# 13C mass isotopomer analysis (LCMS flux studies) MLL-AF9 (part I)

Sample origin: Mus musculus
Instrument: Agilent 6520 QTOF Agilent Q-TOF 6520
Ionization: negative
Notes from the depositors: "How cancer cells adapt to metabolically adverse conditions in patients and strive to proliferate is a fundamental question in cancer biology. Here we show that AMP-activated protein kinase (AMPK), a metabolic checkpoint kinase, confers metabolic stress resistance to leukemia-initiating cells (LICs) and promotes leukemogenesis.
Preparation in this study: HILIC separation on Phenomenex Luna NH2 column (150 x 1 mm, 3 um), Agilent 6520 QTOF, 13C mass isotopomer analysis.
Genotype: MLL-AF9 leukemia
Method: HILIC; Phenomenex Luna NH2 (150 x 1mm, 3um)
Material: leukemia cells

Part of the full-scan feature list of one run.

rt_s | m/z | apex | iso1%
1739 | 887.564 | 7.5e3 | -
1740 | 393.276 | 1.7e4 | 23
1740 | 417.321 | 6.7e3 | 22
1742 | 675.492 | 8.4e3 | -
1744 | 853.274 | 8.6e3 | 79
1748 | 837.549 | 3.2e4 | 80
1749 | 839.560 | 1.1e4 | -
1755 | 967.229 | 1.7e4 | 76
1760 | 863.566 | 2.4e5 | 49
1761 | 866.575 | 1.0e4 | -
1765 | 865.572 | 3.8e4 | -
1766 | 465.138 | 6.0e3 | -
1780 | 389.307 | 1.6e4 | 31
1782 | 365.263 | 6.4e3 | -
1787 | 465.142 | 6.0e3 | -
1788 | 788.544 | 1.0e5 | 47
1789 | 793.308 | 7.2e3 | 71
1790 | 829.285 | 5.0e4 | 65
1791 | 889.581 | 3.3e4 | 56
1791 | 578.505 | 7.8e3 | -
1797 | 574.496 | 7.4e4 | -
1800 | 576.496 | 3.2e4 | -
1804 | 575.499 | 2.9e4 | -
1805 | 577.498 | 1.2e4 | -
1816 | 723.514 | 3.6e4 | -
1824 | 722.512 | 7.2e4 | -
1826 | 768.532 | 8.1e3 | -
1827 | 819.594 | 7.6e3 | -
1829 | 849.605 | 6.3e3 | -
1831 | 889.252 | 7.9e3 | 68
1832 | 748.528 | 2.2e4 | -
1834 | 672.497 | 7.7e3 | -
1838 | 749.531 | 1.1e4 | -
1841 | 796.547 | 2.0e4 | -
1842 | 795.550 | 2.2e4 | -
1845 | 794.547 | 4.5e4 | -
1848 | 818.591 | 1.5e4 | -
1851 | 744.554 | 1.2e4 | -
1854 | 745.557 | 6.0e3 | -
1858 | 797.548 | 8.5e3 | -
